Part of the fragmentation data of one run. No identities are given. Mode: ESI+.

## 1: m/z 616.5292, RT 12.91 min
Large: m/z 296.1143 / 336.1021 / 337.0772
Medium: m/z 208.0039 / 297.1422 / 314.1143 / 552.3566 / 559.3630 / 597.3010 / 598.1906

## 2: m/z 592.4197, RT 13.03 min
Large: m/z 296.1223 / 314.0783 / 556.2343 / 574.2614
Medium: m/z 297.0756 / 298.1168 / 312.1479 / 538.2735 / 557.2810 / 575.2753

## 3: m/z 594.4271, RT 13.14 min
Large: m/z 558.2729 / 576.2930
Medium: m/z 296.1373 / 476.2574 / 511.2987 / 529.3208 / 547.2590 / 559.2883 / 577.2568
Small: m/z 298.1600

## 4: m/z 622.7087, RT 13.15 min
Large: m/z 296.1214 / 558.3264 / 576.3043 / 577.2854
Medium: m/z 314.0796 / 476.1918 / 477.3530 / 498.3012 / 559.2438 / 604.2379

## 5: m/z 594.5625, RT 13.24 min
Large: m/z 296.1219 / 558.3055 / 576.2960
Medium: m/z 298.1710 / 476.2357 / 511.3566 / 529.2532 / 547.2930 / 559.3292 / 577.2326

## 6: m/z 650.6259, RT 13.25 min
Large: m/z 333.0816 / 335.0682 / 592.3162 / 600.1345 / 601.2235 / 602.1632 / 619.2029 / 620.2072 / 631.3476 / 632.2535

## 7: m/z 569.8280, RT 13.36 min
Large: m/z 296.1335
Medium: m/z 297.1377 / 298.1526 / 314.0649 / 452.2144 / 523.2259 / 532.2585 / 550.2314
Small: m/z 551.2505 / 552.0315

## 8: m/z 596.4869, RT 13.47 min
Large: m/z 296.1319 / 560.2974 / 578.2917
Medium: m/z 297.1683 / 478.2372 / 531.2614 / 549.2560 / 561.2870 / 577.3433 / 579.3312

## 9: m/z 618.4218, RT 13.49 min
Large: m/z 336.1059 / 337.0884
Medium: m/z 207.9987 / 236.0322 / 304.1326 / 338.1352 / 582.2857 / 618.4132
Small: m/z 305.0676 / 500.2149

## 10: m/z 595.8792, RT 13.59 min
Large: m/z 296.1317 / 298.1346 / 558.2931 / 576.2823 / 577.2618
Medium: m/z 279.2412 / 297.1879 / 314.1088 / 559.2773 / 560.3445

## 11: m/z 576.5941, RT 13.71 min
Large: m/z 558.2824 / 559.2570
Medium: m/z 526.3215 / 540.2806 / 541.3737 / 560.2775
Small: m/z 266.1442 / 296.1180 / 426.1884 / 527.3525

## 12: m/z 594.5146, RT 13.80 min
Large: m/z 296.1281 / 298.1662 / 314.0999 / 558.3043 / 576.3030
Medium: m/z 531.2703 / 559.2404 / 560.3264 / 577.3702 / 578.2437

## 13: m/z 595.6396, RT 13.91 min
Large: m/z 296.1171 / 478.2635 / 560.3208 / 578.3093
Medium: m/z 297.1594 / 298.1062 / 314.1281 / 531.3124 / 558.3036 / 576.2560

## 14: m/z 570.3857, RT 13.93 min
Large: m/z 296.1006 / 312.1000 / 452.2520 / 472.2433 / 523.2167 / 552.2391 / 553.2435
Medium: m/z 284.3423 / 371.2111 / 524.1469

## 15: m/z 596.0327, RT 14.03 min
Large: m/z 296.1124 / 298.1451 / 312.1127 / 558.3011 / 576.2765 / 578.2957
Medium: m/z 549.2744 / 560.3059 / 577.3243 / 579.3336

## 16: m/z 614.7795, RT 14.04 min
Large: m/z 334.0791
Medium: m/z 335.1082 / 336.1128 / 352.1121 / 470.2666 / 598.2866
Small: m/z 304.0836 / 415.2333 / 488.1932 / 597.3164

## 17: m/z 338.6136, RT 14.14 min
Large: m/z 303.3068 / 321.2948
Medium: m/z 135.1734 / 149.1637 / 163.1352 / 191.1918 / 212.2247 / 221.2249 / 304.2763 / 322.3102

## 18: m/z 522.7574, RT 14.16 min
Large: m/z 270.2808 / 298.3340
Medium: m/z 269.1832 / 270.9252 / 299.3014 / 395.3813 / 504.2950 / 506.3215
Small: m/z 268.2845 / 504.0523

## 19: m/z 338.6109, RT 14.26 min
Large: m/z 303.2975 / 321.3415
Medium: m/z 111.1345 / 135.1338 / 149.1758 / 163.1632 / 205.2202 / 268.2696 / 304.2860 / 322.3497

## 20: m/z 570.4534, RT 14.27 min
Large: m/z 296.1140
Medium: m/z 297.1457 / 314.1244
Small: m/z 315.0801

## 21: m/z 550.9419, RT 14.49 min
Large: m/z 298.3441
Medium: m/z 296.2903 / 299.3087
Small: m/z 461.2545 / 491.4393 / 504.1855

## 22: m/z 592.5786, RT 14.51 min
Large: m/z 336.0850
Medium: m/z 337.0972 / 519.3196
Small: m/z 520.3809 / 547.1984 / 574.5159 / 575.4293 / 576.2124

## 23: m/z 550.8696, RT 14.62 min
Large: m/z 298.3382 / 299.3320 / 535.3488
Medium: m/z 296.3666
Small: m/z 283.1522 / 385.2022 / 505.2484 / 532.4838 / 533.0819 / 534.4661

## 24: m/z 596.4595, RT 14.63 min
Large: m/z 296.1052 / 312.0832 / 313.1099 / 579.3442
Medium: m/z 253.0999 / 297.1647 / 314.1043 / 560.3132 / 578.3070 / 580.3779

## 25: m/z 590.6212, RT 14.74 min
Large: m/z 334.0790
Medium: m/z 335.0852 / 336.0869 / 352.0750 / 573.3290 / 574.2050
Small: m/z 233.9342 / 321.2126 / 531.3854 / 572.3351

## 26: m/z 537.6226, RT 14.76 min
Large: m/z 255.1371
Medium: m/z 197.0933 / 213.0719 / 256.1459 / 491.3806 / 497.2219
Small: m/z 253.0957 / 383.0232 / 492.2392 / 519.2690

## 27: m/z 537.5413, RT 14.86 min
Large: m/z 255.1192
Medium: m/z 197.0706 / 213.0799 / 256.1519 / 392.0958 / 425.2014 / 491.2581 / 497.2664 / 518.3968 / 521.2844

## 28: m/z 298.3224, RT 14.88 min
Large: m/z 180.1266 / 280.1142
Medium: m/z 111.0799 / 154.1536 / 184.0444 / 270.1816 / 278.2734 / 279.2766 / 281.0546 / 285.0530

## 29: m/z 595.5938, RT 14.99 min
Large: m/z 313.2006
Medium: m/z 255.1406 / 271.0941 / 314.1984
Small: m/z 311.2537 / 593.4012

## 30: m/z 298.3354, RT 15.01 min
Large: m/z 180.0448 / 279.9456
Medium: m/z 165.1293 / 182.1112 / 183.9961 / 229.9951 / 253.1134 / 269.0534 / 280.1111 / 281.1047

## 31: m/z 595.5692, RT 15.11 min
Large: m/z 313.1613
Medium: m/z 255.1379 / 271.1261 / 314.1825
Small: m/z 213.0672 / 256.0911 / 341.2584 / 549.2455 / 579.1843 / 593.4330

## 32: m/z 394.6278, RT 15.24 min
Large: m/z 134.1060 / 323.2068
Medium: m/z 135.0856 / 170.0750 / 282.2101 / 322.2114 / 324.2611
Small: m/z 133.1508 / 283.1772 / 308.3034

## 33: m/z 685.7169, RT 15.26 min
Large: m/z 515.3549 / 683.3506
Medium: m/z 587.1387 / 640.2893 / 664.6296 / 665.5375 / 668.2510 / 680.3012 / 681.3287 / 681.8382

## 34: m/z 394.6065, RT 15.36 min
Large: m/z 134.1463 / 268.1464 / 322.2313 / 323.2263
Medium: m/z 135.1237 / 267.1447 / 269.1614 / 282.2510 / 324.2337 / 336.1691

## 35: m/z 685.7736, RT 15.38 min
Large: m/z 331.2114 / 365.2094 / 413.2718 / 441.3031 / 581.9595 / 627.2493 / 640.3323 / 640.8668 / 647.6178 / 683.4206

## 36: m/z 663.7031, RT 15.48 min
Large: m/z 551.3011 / 607.2936 / 608.2686
Medium: m/z 495.2415 / 552.2714 / 609.3373
Small: m/z 496.2385 / 553.3126

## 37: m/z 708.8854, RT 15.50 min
Large: m/z 663.3701 / 664.3388
Medium: m/z 607.3143 / 608.2961 / 665.3392
Small: m/z 609.3505 / 641.5001 / 663.8196

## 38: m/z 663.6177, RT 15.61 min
Large: m/z 551.2773 / 607.3287 / 608.2643
Medium: m/z 495.2630 / 496.2550 / 549.2618 / 552.2509 / 661.3849
Small: m/z 553.2513 / 609.2892

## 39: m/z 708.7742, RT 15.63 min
Large: m/z 663.3866 / 664.3162
Medium: m/z 607.3591 / 608.3127
Small: m/z 323.3008 / 429.2958 / 641.4789 / 665.2825

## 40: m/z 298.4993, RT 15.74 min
Large: m/z 180.0852 / 280.0715
Medium: m/z 153.0856 / 241.0218 / 253.1593 / 255.8461 / 270.2407 / 280.9844
Small: m/z 182.1213 / 278.7240

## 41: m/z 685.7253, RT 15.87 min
Large: m/z 640.2812 / 641.2664 / 683.3427
Medium: m/z 355.0466 / 415.1691 / 428.9826 / 431.0169 / 537.2341 / 641.7416 / 669.3999

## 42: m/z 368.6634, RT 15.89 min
Large: m/z 324.3018
Medium: m/z 268.0743 / 309.1495 / 323.1630 / 325.3007 / 350.1670
Small: m/z 130.1386 / 179.1637 / 229.1152 / 351.1960

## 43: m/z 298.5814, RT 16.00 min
Large: m/z 180.0971 / 279.9957
Medium: m/z 173.0842 / 186.9586 / 241.0530 / 252.7410 / 275.8384 / 279.1074 / 279.3510 / 280.9164

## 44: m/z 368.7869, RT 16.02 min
Large: m/z 324.3409
Medium: m/z 267.0916 / 268.2163 / 321.0589 / 325.3420 / 350.0393
Small: m/z 189.1382 / 251.2167 / 284.9857 / 351.1336

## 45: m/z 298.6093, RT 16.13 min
Large: m/z 180.0791 / 280.0564
Medium: m/z 102.1155 / 251.0731 / 256.2263 / 279.1520 / 281.0051
Small: m/z 185.2368 / 253.0754 / 264.9907

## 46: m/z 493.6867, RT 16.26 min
Large: m/z 381.2127
Medium: m/z 269.1337 / 382.2415
Small: m/z 383.2094

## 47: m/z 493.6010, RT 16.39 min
Large: m/z 381.2461
Medium: m/z 239.0781 / 382.2011 / 439.2313 / 446.0461 / 447.2892 / 449.2857 / 472.2771 / 475.2907 / 477.2549

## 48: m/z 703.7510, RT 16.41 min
Large: m/z 419.1349 / 569.3145 / 570.2631
Medium: m/z 263.0676 / 264.0602 / 420.0855 / 503.2656 / 525.3063 / 577.2006 / 701.1474

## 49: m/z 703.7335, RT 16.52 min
Large: m/z 419.1488 / 433.0955 / 447.4489 / 503.2707 / 559.4313 / 569.4312 / 577.2081 / 659.3337 / 685.4944 / 701.4704

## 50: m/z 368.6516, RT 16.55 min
Large: m/z 324.3563
Medium: m/z 323.1060
Small: m/z 232.9384 / 282.2697 / 294.1469 / 304.8674 / 307.1329 / 309.1256 / 311.2560 / 325.3978

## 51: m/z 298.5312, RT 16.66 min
Large: m/z 180.0128 / 280.0440
Medium: m/z 125.1474 / 181.0793 / 181.9594 / 251.9594 / 270.1815 / 279.1399 / 281.0093
Small: m/z 212.9594

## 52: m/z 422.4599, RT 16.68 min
Large: m/z 336.2473
Medium: m/z 134.0997 / 148.0873 / 195.1100 / 322.2600 / 337.2720 / 350.2366 / 351.2957 / 376.9195 / 377.2567

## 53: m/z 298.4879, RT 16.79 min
Large: m/z 180.0650 / 280.1028
Medium: m/z 148.0529 / 158.0533 / 171.1158 / 262.0219 / 279.2516 / 279.7342 / 280.8830 / 281.1121

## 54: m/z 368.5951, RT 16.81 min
Large: m/z 324.3390
Medium: m/z 105.0530 / 231.2406 / 268.0460 / 322.1656 / 325.2765 / 349.2068 / 366.3974
Small: m/z 203.1467 / 284.7925

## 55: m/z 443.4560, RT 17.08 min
Large: m/z 261.1030 / 306.8149 / 385.3077 / 399.1475 / 427.2873 / 441.2866
Medium: m/z 309.3133 / 311.2613 / 379.0993 / 401.9892

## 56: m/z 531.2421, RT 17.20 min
Large: m/z 349.1514 / 487.2163 / 515.2567 / 529.3376
Medium: m/z 263.0546 / 472.2633 / 484.4254 / 485.2160 / 512.2134 / 514.5152

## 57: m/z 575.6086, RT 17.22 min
Large: m/z 296.3623 / 403.3257 / 405.1747 / 425.2111 / 519.2926 / 557.3080 / 558.4583 / 559.3456 / 573.2369
Medium: m/z 573.4088

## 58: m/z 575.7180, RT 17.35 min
Large: m/z 321.1578 / 406.6965 / 511.0164 / 529.2548 / 559.3422 / 560.3336
Medium: m/z 394.2000 / 461.2917 / 531.2100 / 573.2858

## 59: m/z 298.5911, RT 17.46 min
Large: m/z 180.0483 / 280.0779
Small: m/z 145.1466 / 147.9989 / 152.1155 / 167.9906 / 182.1185 / 185.1182 / 256.8446 / 282.7535

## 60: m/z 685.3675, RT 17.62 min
Large: m/z 429.0583 / 430.0123
Medium: m/z 354.9822 / 356.0621 / 431.0015 / 640.3346 / 666.5741 / 667.5049 / 668.5352 / 683.4551

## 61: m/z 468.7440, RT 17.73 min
Large: m/z 300.2770 / 327.1926 / 335.1195 / 337.1546 / 339.1524 / 392.2506 / 398.2888 / 427.2109 / 446.2671 / 451.3116

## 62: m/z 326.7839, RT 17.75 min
Large: m/z 186.2019
Medium: m/z 184.1923 / 232.8795 / 270.0843 / 283.2399 / 295.0949 / 303.8442 / 305.8943 / 308.2197 / 320.1781

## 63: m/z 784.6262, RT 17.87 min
Large: m/z 502.3084 / 721.3344 / 736.2830 / 745.3661 / 748.8184 / 765.2529 / 765.6774 / 766.0648 / 766.8348 / 782.5057

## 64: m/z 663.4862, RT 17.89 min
Large: m/z 551.2926 / 607.2780 / 608.3208
Medium: m/z 336.0597 / 495.2294 / 549.2301 / 550.2547 / 552.2606 / 609.2926 / 661.4108

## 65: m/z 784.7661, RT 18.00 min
Large: m/z 410.3659 / 529.2983 / 547.3152 / 632.3975 / 661.9907 / 724.4407 / 737.4291 / 739.4047 / 743.1583 / 753.6193

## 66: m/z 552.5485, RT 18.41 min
Large: m/z 361.8943
Medium: m/z 359.8933 / 362.9052 / 475.2805 / 491.7820 / 492.9143 / 493.4023 / 523.1550 / 523.4664 / 523.9420

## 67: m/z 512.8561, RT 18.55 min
Large: m/z 450.0873 / 455.2297 / 485.1356 / 486.1229 / 490.6638 / 491.0306 / 492.0246 / 493.6725 / 494.7562 / 505.9845

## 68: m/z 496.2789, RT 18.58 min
Large: m/z 322.9947 / 367.9464 / 419.1098 / 450.1126
Medium: m/z 324.0007 / 334.1366 / 368.9667 / 395.9768 / 450.9837 / 472.0162

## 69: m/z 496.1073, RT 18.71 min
Large: m/z 322.9652 / 367.9416 / 419.1003 / 450.1031 / 451.0897
Medium: m/z 324.0075 / 334.1375 / 368.9824 / 395.9771 / 397.0600

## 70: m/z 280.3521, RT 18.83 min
Large: m/z 180.0335
Medium: m/z 153.0406 / 181.0394 / 182.1074
Small: m/z 120.0464 / 148.0828 / 248.0534 / 249.0351 / 252.1061 / 264.9303

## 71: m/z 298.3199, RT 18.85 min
Large: m/z 180.0616 / 280.0702
Medium: m/z 279.2176 / 281.0718
Small: m/z 153.0370 / 181.0238 / 182.0369 / 185.9391

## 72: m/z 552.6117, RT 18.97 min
Large: m/z 361.8782
Medium: m/z 362.8342 / 475.9928 / 491.0177 / 491.7988 / 492.4413 / 492.6857 / 493.5302 / 497.2206 / 523.7010

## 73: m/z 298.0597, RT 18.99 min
Large: m/z 180.0408 / 280.0688
Medium: m/z 279.3502 / 281.0840
Small: m/z 153.0944 / 181.0439 / 182.0800 / 185.9679 / 252.1490

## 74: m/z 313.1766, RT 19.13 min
Large: m/z 123.1366 / 197.0467 / 239.1791 / 253.1680 / 257.1032 / 267.1311 / 277.0843 / 295.1519 / 296.1908
Medium: m/z 196.0531

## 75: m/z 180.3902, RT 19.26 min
Large: m/z 148.1141 / 150.0219 / 152.9538 / 161.9505 / 163.9950
Medium: m/z 121.0487 / 123.0521 / 153.1617
Small: m/z 112.0421 / 120.1031

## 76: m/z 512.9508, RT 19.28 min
Large: m/z 283.2432 / 472.8904 / 473.0453 / 474.2116 / 485.1034 / 485.5473 / 492.5674 / 494.0825 / 494.6737 / 495.0254

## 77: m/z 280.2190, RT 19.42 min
Large: m/z 180.0275
Medium: m/z 153.0670 / 181.0783 / 182.0460
Small: m/z 120.0940 / 148.0106 / 150.0180 / 154.0513 / 248.1479 / 262.0800

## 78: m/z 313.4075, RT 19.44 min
Large: m/z 171.0840 / 252.8341 / 257.1425 / 267.2094 / 293.9593 / 295.2504
Medium: m/z 232.9901 / 245.0845 / 268.0839 / 296.3030

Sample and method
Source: Fungi
MS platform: amaZon X
Preparation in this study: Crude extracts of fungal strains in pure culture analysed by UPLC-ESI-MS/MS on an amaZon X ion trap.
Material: crude extract of pure fungal culture
Method: UPLC-ESI-MS/MS, amaZon X
Setting: root endosphere isolate
Study: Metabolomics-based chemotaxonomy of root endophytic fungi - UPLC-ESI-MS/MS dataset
